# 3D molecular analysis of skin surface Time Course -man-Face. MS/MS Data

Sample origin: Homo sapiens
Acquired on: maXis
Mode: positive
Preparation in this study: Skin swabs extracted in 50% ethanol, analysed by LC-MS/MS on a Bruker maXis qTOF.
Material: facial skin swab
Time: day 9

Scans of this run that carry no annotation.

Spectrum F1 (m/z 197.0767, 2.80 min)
strong (>30%): 137.1326 154.9644 156.9579 158.9615 159.0318 163.1442 175.8522 175.9681 194.1103 197.0795
medium (5-30%): 138.9472 156.9753 195.1071

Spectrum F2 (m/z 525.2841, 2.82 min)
strong (>30%): 525.2839
medium (5-30%): 103.0497 120.0804 161.0890 220.1053 294.1386 349.7131 361.1724 406.8472 410.1659 473.9744 479.8639 481.7186 486.5709 511.0079 513.8057 520.2773 522.2656 522.5497 522.7227 522.7863 523.5967

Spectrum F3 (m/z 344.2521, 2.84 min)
strong (>30%): 185.1655 213.1607
medium (5-30%): 146.8864 150.0658 163.0806 183.0732 186.1329 199.1814 200.1742 211.0727 211.1398 214.1608 215.1355 226.0475 231.1705 233.1545 245.1841 313.1735 324.1802 336.4021 342.2350 342.6696

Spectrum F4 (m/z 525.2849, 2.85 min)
strong (>30%): 523.2633 525.2851
medium (5-30%): 129.1030 133.0634 181.0470 215.1024 216.9981 267.1458 291.1390 312.1986 341.1534 347.1385 357.1816 447.7258 452.5227 462.8310 477.8865 496.0158 512.9714 516.2222 519.2972 522.2655

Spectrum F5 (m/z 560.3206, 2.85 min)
strong (>30%): 120.0836 130.1000 147.0770 181.0683 183.0583 303.1256 305.1596 316.1780 334.1644 395.0945 472.2081 487.5240 523.2688 543.2998 543.4141 544.3055 557.0069 557.7839 558.2541 558.3201 558.4940 558.7433

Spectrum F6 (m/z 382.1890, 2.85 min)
strong (>30%): 342.1541 379.6848 382.1849
medium (5-30%): 120.0802 163.0044 205.0897 247.1415 269.1339 275.1687 280.1833 281.1002 308.0941 309.1571 310.2113 311.1901 313.0608 324.1301 324.7108 333.6771 365.2195 380.1979 380.2625

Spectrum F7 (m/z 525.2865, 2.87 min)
strong (>30%): 525.2902
medium (5-30%): 181.1113 183.1177 199.0748 219.1026 280.1568 343.7945 353.8793 398.1865 445.2700 450.4677 454.5066 457.7503 479.5415 482.2039 500.7659 512.9807 514.2708 514.5145 518.9619 522.2495 522.9323

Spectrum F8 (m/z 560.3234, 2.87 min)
strong (>30%): 462.7328 478.8793 494.2269 508.9048 529.6304 543.2981 543.9156 544.3026 549.7473 549.8733 554.3207 560.3226
medium (5-30%): 110.0714 124.9199 164.8903 172.0927 243.8486 270.8379 323.1886 511.2332 557.7655 558.2263

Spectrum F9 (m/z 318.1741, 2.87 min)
strong (>30%): 112.0830 137.0603 144.0825 171.0239 171.1150 191.9553 239.0242 244.1377 282.0622 301.1496 306.8135 316.1479
medium (5-30%): 120.0795 123.0914 131.0667 143.0737 159.0912 205.0955 206.9438 233.1466 271.1229 279.2381

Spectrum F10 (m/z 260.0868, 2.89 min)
strong (>30%): 109.0942 111.1137 122.0910 157.0627 160.0727 176.0737 183.1500 193.0858 199.0636 214.1579 235.1262 241.0665 243.2268 245.1339 253.1572

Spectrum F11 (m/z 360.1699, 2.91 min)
strong (>30%): 133.0819 133.1025 136.0779 199.1771 200.0983 200.1744 211.1076 213.1484 227.1727 239.1104 261.1585 285.0821 301.2023 314.1572 317.0282 321.1738 323.8760 356.1933 357.2684 358.0927 358.1667 358.2660

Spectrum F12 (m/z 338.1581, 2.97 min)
strong (>30%): 338.1621
medium (5-30%): 111.0759 114.0980 120.0804 121.0814 132.0986 175.1005 179.0493 205.1069 238.1511 252.1764 253.1033 272.1693 292.1827 294.1626 304.8365 307.1413 313.1666 318.8771 327.8134 327.8459 332.0867

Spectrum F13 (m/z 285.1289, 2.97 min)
strong (>30%): 143.0332 156.0689 166.0680 175.0320 225.2341 240.1918 243.2294 273.1750 285.1318
medium (5-30%): 83.9413 139.1443 152.0742 166.0885 173.9515 195.0376 200.1405 207.1042 224.1276 240.1548 247.1291 253.1255 283.1529

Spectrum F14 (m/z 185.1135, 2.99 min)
strong (>30%): 185.1123
medium (5-30%): 92.0515 113.8642 130.9665 137.0883 138.9496 146.0121

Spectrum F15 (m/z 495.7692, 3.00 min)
strong (>30%): 110.0692 138.0665 181.1381 248.2505 262.1146 287.1525 412.2245 440.7249 442.2596 443.2522 443.7444 446.7117 452.9803 478.8923 479.9339 480.2260 486.2419 486.9092 487.2573 487.7792 488.7071 493.2761

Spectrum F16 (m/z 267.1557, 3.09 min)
strong (>30%): 267.1550
medium (5-30%): 87.9524 109.1003 120.0847 128.0558 137.0975 138.1272 145.0636 167.0723 183.1148 190.0635 201.7683 209.1081 219.7716 229.1642 229.2094 250.0914 251.1280 254.1459 265.1418
weak (<5%): 231.1298 249.1228

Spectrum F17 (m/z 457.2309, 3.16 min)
strong (>30%): 457.2369
medium (5-30%): 110.0713 153.1019 167.0723 171.1461 250.1387 330.1815 336.2086 382.1977 383.1828 385.8484 396.1871 425.4004 431.6919 437.4174 440.5324 444.2246 446.2404 453.2385 453.9422 455.2662 455.5465

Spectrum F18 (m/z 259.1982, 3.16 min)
strong (>30%): 101.0572 120.0760 160.1316 167.0775 236.9546 257.1390 257.1609
medium (5-30%): 97.0991 99.0801 116.1008 161.0662 161.1395 185.1702 192.1299 201.1864 205.1239 212.0889 229.2095 241.0345 242.1327 243.0348 257.2458

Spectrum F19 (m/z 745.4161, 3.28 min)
strong (>30%): 111.0402 173.1307 247.1071 376.2522 503.5978 612.8300 640.6917 649.1021 666.8375 681.4514 730.6592 732.6027 738.5837 740.8518 742.3497 743.1396 743.3478 743.3992 743.6400 743.8394 745.4186
medium (5-30%): 610.9591

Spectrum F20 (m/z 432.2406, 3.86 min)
strong (>30%): 139.1084 155.1056 173.1174 311.2222 432.2418
medium (5-30%): 194.1159 223.1186 225.2165 233.1660 253.1413 293.2037 296.3308 304.1558 346.2196 358.2357 387.1202 389.2298 391.1090 392.8744 397.2854 412.0021 430.2184

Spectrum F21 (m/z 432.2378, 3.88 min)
strong (>30%): 432.2395
medium (5-30%): 107.0829 139.0316 139.1138 140.0685 149.0071 155.1092 173.1169 192.2293 195.1376 211.1075 214.1141 226.9649 284.1183 293.2147 301.1261 313.0081 333.7063 334.7251 367.6848 400.4454 430.2073

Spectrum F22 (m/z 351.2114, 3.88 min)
strong (>30%): 351.2139
medium (5-30%): 130.0799 143.0332 175.1663 192.8783 195.1682 211.1278 217.0803 247.0509 255.1307 255.2769 259.8670 264.1291 278.2345 313.2159 327.2191 330.2033 330.9126 342.2020 349.1068 349.1651 349.2053

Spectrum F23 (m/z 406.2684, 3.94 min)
strong (>30%): 143.1189 147.1060 160.1325 185.1675 194.1187 207.0640 213.1657 217.1317 223.1334 227.1214 231.1227 249.2581 275.1225 275.1754 300.1081 317.8755 370.1772 371.2195 385.2232 387.1996 389.2275 404.2502

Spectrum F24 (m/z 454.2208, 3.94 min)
strong (>30%): 109.0339 136.0579 171.0681 173.1308 231.1784 234.8454 282.0922 300.2115 311.6679 339.2115 341.9185 393.6835 413.2775 419.2163 421.1909 434.2430 438.2921 451.2552 452.1757 452.2222 452.2630 454.2199

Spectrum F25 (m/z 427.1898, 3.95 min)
strong (>30%): 253.1476 287.0883 289.0984 385.2350 425.2230 425.2805 427.1918
medium (5-30%): 74.8730 109.0651 157.1000 208.9874 242.1886 273.1684 288.9156 301.2160 314.1783 337.9079 351.1961 419.9013 424.3052 424.6538 425.3226

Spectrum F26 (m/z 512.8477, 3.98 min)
strong (>30%): 132.1032 145.0972 156.0888 195.1015 224.1663 249.1607 253.1731 279.2180 353.0074 356.2044 397.2139 412.2890 422.0778 430.9480 449.7032 467.7726 478.7615 493.2450 496.5923 506.6890 510.7291 511.3050

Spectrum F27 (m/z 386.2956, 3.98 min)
strong (>30%): 153.0822 160.1346 199.1826 227.1771 228.1652 370.1275
medium (5-30%): 87.0309 111.0969 161.1446 194.0715 215.0762 279.2214 285.2634 310.9129 322.2589 327.1075 327.1795 327.2047 333.2447 339.0833 340.2681 360.1028

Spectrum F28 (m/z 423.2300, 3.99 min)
strong (>30%): 113.0670 121.0792 162.0280 163.1137 205.0926 215.1200 225.0552 253.0969 261.1745 265.1069 284.9173 327.1291 330.0768 338.9257 361.1876 370.1045 370.3764 372.8549 380.2548 383.9586 420.2275 421.2276

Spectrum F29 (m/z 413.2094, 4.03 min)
strong (>30%): 133.1048 199.1225 213.1424 217.1389 271.2310 275.1786 361.2103 413.2131
medium (5-30%): 133.0864 235.1444 276.9445 292.1180 294.8628 301.0881 305.2188 315.1279 393.1900 395.1460 403.0424 411.0936 411.2308 411.2833

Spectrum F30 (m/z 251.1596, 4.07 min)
strong (>30%): 251.1625
medium (5-30%): 111.9609 128.0740 128.1709 137.0558 140.1040 141.0975 148.1121 148.9878 151.1480 152.1774 190.1297 193.1240 208.1367 217.2037 228.9718 233.1536 234.9524 239.1167 244.1036 249.1169 249.1493

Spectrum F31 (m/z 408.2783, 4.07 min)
strong (>30%): 110.0714 147.0482 163.1164 200.1744 229.1434 244.9159 247.1434 259.1939 273.0272 297.2397 328.1742 333.7647 337.9265 347.3837 351.1964 373.1205 373.2012 388.2805 390.7040 391.2589 405.7444 406.2138

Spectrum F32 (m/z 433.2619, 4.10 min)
strong (>30%): 226.9551 293.2076 294.2108 311.2269 312.2229 433.2598
medium (5-30%): 121.1033 131.0461 195.1348 237.1875 251.1628 275.1869 288.1008 300.9638 301.9798 313.2264 327.7125 333.1756 335.1148 391.1562 399.4225 417.2422

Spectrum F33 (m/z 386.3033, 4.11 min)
strong (>30%): 146.0048 160.1341 173.0758 197.0049 197.1054 197.7682 199.1806 211.1277 227.1755 260.1494 275.1952 293.2246 294.0909 321.6517 331.1986 351.1886 353.1869 360.8396 361.8271 367.2345 368.2650 386.3055

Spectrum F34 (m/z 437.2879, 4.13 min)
strong (>30%): 120.0891 156.9852 194.1296 201.1271 209.0765 214.2101 219.1525 232.9064 240.1300 251.1501 303.1571 323.1454 335.1839 338.2004 377.2063 379.3630 383.2723 384.2158 403.0063 419.2935 435.2332 435.2668

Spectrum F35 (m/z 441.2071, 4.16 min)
strong (>30%): 441.2095
medium (5-30%): 109.0609 117.8682 133.0795 149.9708 174.9109 193.0608 198.9681 222.9849 231.8932 233.1740 281.1304 310.2080 320.3075 324.1697 324.2306 325.2097 349.0659 375.2725 392.4485 414.2069 439.3095

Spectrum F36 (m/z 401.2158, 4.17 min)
strong (>30%): 139.0739 227.1292 300.1703 384.1264 399.1378 401.2100
medium (5-30%): 121.0683 171.0968 177.0893 203.9171 263.0757 270.2061 296.2007 326.0358 338.1934 339.9122 383.2131 389.4498 391.1682 392.1568 399.2083 399.3152

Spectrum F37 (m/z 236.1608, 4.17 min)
strong (>30%): 105.0321 109.0859 133.0818 135.0499 142.0755 144.8193 152.0080 163.0858 188.1533 197.9783 199.1394 205.0727 220.1083

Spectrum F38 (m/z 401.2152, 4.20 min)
strong (>30%): 117.0658 119.0488 144.0801 147.0264 157.0826 171.1072 216.0991 234.0592 234.1658 239.1012 245.1463 286.1651 295.1364 312.1425 339.9122 363.2597 372.7359 385.2294 399.3033 401.2150
medium (5-30%): 207.0956 385.2819

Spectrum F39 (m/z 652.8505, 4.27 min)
strong (>30%): 337.1087 337.9236 339.9142 632.2263 650.2792
medium (5-30%): 111.0948 141.0501 280.0801 335.1367 353.2281 439.1425 508.7160 568.7000 570.2769 603.3529 613.5793 617.1340 620.5603 646.0836 648.1392 649.2950 649.3687

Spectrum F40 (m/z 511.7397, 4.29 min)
strong (>30%): 349.1996 508.7270 511.7394
medium (5-30%): 88.9821 101.9696 129.1031 169.1031 209.1571 229.1071 261.1101 264.0741 284.1283 292.1349 299.1452 323.1777 332.1555 451.2466 492.2243 499.7463 509.2331 509.2754 510.1930

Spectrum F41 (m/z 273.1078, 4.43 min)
strong (>30%): 119.0792 172.9475 173.1229 199.1337 208.9557 216.9376 217.1389 227.1321 229.9585 231.9494 246.1476 260.0210 271.0802 271.1687 273.1082
medium (5-30%): 96.0897 135.0082 213.0843 230.7942 232.9005 255.1275 271.2077

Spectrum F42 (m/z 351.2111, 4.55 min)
strong (>30%): 252.7709 293.1974 306.2315 349.1947 351.2128
medium (5-30%): 120.9872 136.0393 312.1882 333.2193 336.3876 349.1438 349.2219 349.2630

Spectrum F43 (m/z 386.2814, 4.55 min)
strong (>30%): 132.0163 217.0744 235.1353 244.9095 250.1797 311.2394 326.9060 341.1168 368.1963 384.1927
medium (5-30%): 141.0667 332.2137 382.2796

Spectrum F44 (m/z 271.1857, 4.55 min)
strong (>30%): 269.1862 271.1842
medium (5-30%): 93.0683 133.0956 179.1372 206.9295 212.2046 213.0001 220.9832 229.9544 237.2091 257.0544 269.2091

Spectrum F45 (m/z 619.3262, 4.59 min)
strong (>30%): 457.2727 619.3320
medium (5-30%): 187.1062 199.0549 203.0538 203.0878 207.1183 245.0712 250.1857 276.1003 301.2191 343.2039 359.2381 365.1101 393.2133 441.2509 458.2775 490.2521 536.5134 574.2520 597.7384 615.5572

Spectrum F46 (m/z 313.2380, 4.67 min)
strong (>30%): 141.9735 207.9442 217.9550 249.1198 265.1425 275.2150 276.1601 278.2444 295.2320 296.2266 304.1557 311.1760 311.2605
medium (5-30%): 200.1714 218.8786 247.2073 260.8465 270.1242 278.2073 285.1390 298.2319 311.2990

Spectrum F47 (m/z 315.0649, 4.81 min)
strong (>30%): 109.0984 112.0725 123.1180 133.0612 134.1033 166.9104 207.9616 212.2021 217.9552 246.0822 255.2453 267.2502 278.2467 296.2567 313.1738 315.0684
medium (5-30%): 105.0761 107.0891 215.1269 245.0810 248.2475 267.9730

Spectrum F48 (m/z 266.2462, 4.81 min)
strong (>30%): 124.8621 209.1199 218.1550 240.2358 264.2263 266.2482
medium (5-30%): 113.0586 159.1172 221.1253 228.0721 249.1451 264.1357
weak (<5%): 95.0517 240.9776

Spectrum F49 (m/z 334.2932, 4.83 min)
strong (>30%): 109.0277 149.1359 158.0995 235.1261 293.1190 297.2669 311.1903 316.2454 316.2824 332.0940 332.2710 334.2951
medium (5-30%): 80.8735 106.0453 121.0967 167.0724 214.9391 268.2662 279.1549 314.2730 315.9659 332.1339

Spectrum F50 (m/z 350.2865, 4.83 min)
strong (>30%): 99.9538 120.1458 140.0473 144.8408 150.0756 161.0057 248.2474 283.0994 291.1562 294.0261 307.0611 312.2058 314.2720 323.1026 327.2191 332.2728 334.2628 335.2315
medium (5-30%): 139.0434 177.2112 242.9263 310.0397

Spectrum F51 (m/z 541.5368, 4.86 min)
strong (>30%): 240.2323 271.2740
medium (5-30%): 109.0983 120.0804 140.8682 183.1715 249.1670 254.2483 255.2580 271.0868 272.2842 276.1667 349.2629 480.4702 481.0419 498.4807 499.1548 501.0007 507.5137 509.5828 515.3228 530.7852

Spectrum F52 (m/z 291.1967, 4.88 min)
strong (>30%): 135.1192 177.0574 273.1878
medium (5-30%): 151.1111 156.9453 159.0266 174.1089 215.1461 217.1857 220.9416 224.9326 227.0570 235.2114 273.1221 273.2241 274.1899 274.7726 289.1755 289.2944 291.2002
weak (<5%): 274.0241

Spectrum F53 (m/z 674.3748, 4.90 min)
strong (>30%): 135.0776 137.0976 157.0798 177.0998 222.1385 328.9675 339.2005 454.3112 459.1559 465.5110 469.2458 525.2831 533.2962 537.2378 545.1971 565.1978 596.9756 628.8327 637.3309 661.2164 671.2521 671.3835

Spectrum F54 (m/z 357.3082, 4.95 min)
strong (>30%): 254.2471 255.2500
medium (5-30%): 80.9272 114.1235 129.1009 150.9449 168.0979 230.0299 234.7845 254.7557 264.2392 280.2767 288.9292 299.8152 314.6865 338.2263 355.2097 355.2397 355.2997 357.3044
weak (<5%): 76.1095 257.2524

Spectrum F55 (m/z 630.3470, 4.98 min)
strong (>30%): 147.9641 171.1331 191.1352 254.2412 314.2028 319.9405 321.2067 323.1955 370.2728 419.2039 458.8062 501.2868 512.8361 566.2581 619.3905 630.3516
medium (5-30%): 313.2509 402.9943 413.1177 560.1885 586.9319 615.3502

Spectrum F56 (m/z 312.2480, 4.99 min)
strong (>30%): 107.0499 183.8508 186.1057 194.0963 195.1431 232.9884 275.2084 277.2260 281.1235 282.0386 287.6853 292.1961 293.2210 296.2621 310.2708 312.2497
medium (5-30%): 147.0600 159.8359 216.1487 217.1975

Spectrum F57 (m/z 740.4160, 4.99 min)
strong (>30%): 123.0472 267.1067 323.2687 339.1454 535.2466 667.8605 691.2383 737.9234 740.4140
medium (5-30%): 269.1371 381.1050 415.2563 431.2701 449.0280 460.9616 517.2264 672.9520 674.2795 674.3674 726.4420 729.4248 730.4331

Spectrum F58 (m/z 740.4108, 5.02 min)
strong (>30%): 128.9539 249.1199 288.1651 338.1055 345.0096 414.2635 428.1306 509.2369 516.8013 551.2601 602.6638 610.0938 632.0162 663.1065 681.1504 698.2737 703.9230 730.9447 738.4496 740.4050
medium (5-30%): 397.2298 738.2371

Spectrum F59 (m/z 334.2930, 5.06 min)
strong (>30%): 316.2849 334.2947
medium (5-30%): 99.8802 110.0985 120.0717 123.1113 176.9860 177.0999 198.0875 227.1111 237.2305 240.2258 280.2621 281.2639 285.1660 287.3109 298.2739 301.1158 307.2215 307.6682 317.2871 318.2839

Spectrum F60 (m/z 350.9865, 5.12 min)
strong (>30%): 158.9942 265.1458 272.9810 276.9744 281.1671 284.2257 300.2013 300.9052 308.1183 308.1238 309.1292 309.1537 310.1309 311.1271 313.0011 327.1616 348.9920 349.2090 349.2334 350.9850
medium (5-30%): 213.1105 246.2132

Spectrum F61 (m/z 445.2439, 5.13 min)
strong (>30%): 120.0761 227.1292 241.1398 257.0864 340.3270 345.1096 388.2097 403.8901 439.8062 445.2406
medium (5-30%): 154.1652 199.0717 259.1489 271.1230 327.9469 328.1127 384.2084 424.3709 425.1503 426.2714 442.3015 443.2232

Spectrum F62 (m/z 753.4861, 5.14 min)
strong (>30%): 171.1436 240.9204 297.1092 301.1504 307.1239 318.9269 328.1235 379.0682 387.0616 437.1964 438.1978 467.1058 593.2806 702.9467 703.8652 708.9941 734.0476 748.3416 751.3897 751.8575
medium (5-30%): 302.8175 416.1089

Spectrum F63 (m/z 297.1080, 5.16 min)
strong (>30%): 107.0869 130.0659 131.1076 132.9945 142.9347 142.9522 217.1622 219.2173 223.1719 239.1642 240.2317 257.2425 261.2161 278.1812 280.2581 295.1087 295.2318 297.1111
medium (5-30%): 104.9658 276.2592 278.2111 295.1360
